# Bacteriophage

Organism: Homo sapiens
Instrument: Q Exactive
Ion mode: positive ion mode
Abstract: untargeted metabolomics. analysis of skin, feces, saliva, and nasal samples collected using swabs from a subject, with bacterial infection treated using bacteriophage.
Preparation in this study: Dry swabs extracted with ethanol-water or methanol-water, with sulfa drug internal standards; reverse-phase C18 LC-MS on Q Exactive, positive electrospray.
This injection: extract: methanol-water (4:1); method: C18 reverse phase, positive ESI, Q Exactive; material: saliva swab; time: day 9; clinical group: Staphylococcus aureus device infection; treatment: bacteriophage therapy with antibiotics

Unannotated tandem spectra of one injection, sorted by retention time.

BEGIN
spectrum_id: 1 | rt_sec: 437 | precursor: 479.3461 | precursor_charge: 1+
m/z (Th) & height \\
479.3516 & 1.00 \\
437.8434 & 0.06 \\
343.2167 & 0.06 \\
165.0917 & 0.07 \\
153.0547 & 0.10 \\
151.0755 & 0.09 \\
116.8579 & 0.05 \\
105.9137 & 0.06 \\
104.9164 & 0.06 \\
100.0423 & 0.07 \\
89.0599 & 0.08 \\
71.0860 & 0.13 \\
57.0704 & 0.08 \\
END

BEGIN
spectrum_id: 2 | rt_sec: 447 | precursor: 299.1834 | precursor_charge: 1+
m/z (Th) & height \\
299.1832 & 1.00 \\
253.1773 & 0.14 \\
150.1213 & 0.04 \\
73.0143 & 0.04 \\
61.0498 & 0.04 \\
END

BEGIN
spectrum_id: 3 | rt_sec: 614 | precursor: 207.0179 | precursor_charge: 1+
m/z (Th) & height \\
184.0017 & 0.15 \\
165.9911 & 0.08 \\
156.9909 & 0.07 \\
133.9747 & 0.41 \\
116.9720 & 0.05 \\
115.9642 & 1.00 \\
END

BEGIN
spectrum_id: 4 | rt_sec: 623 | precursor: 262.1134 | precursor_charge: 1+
m/z (Th) & height \\
262.1129 & 1.00 \\
256.8824 & 0.12 \\
174.9475 & 0.07 \\
120.9819 & 0.07 \\
120.0325 & 0.06 \\
102.9707 & 0.07 \\
98.9823 & 0.06 \\
89.8905 & 0.06 \\
84.9600 & 0.46 \\
END
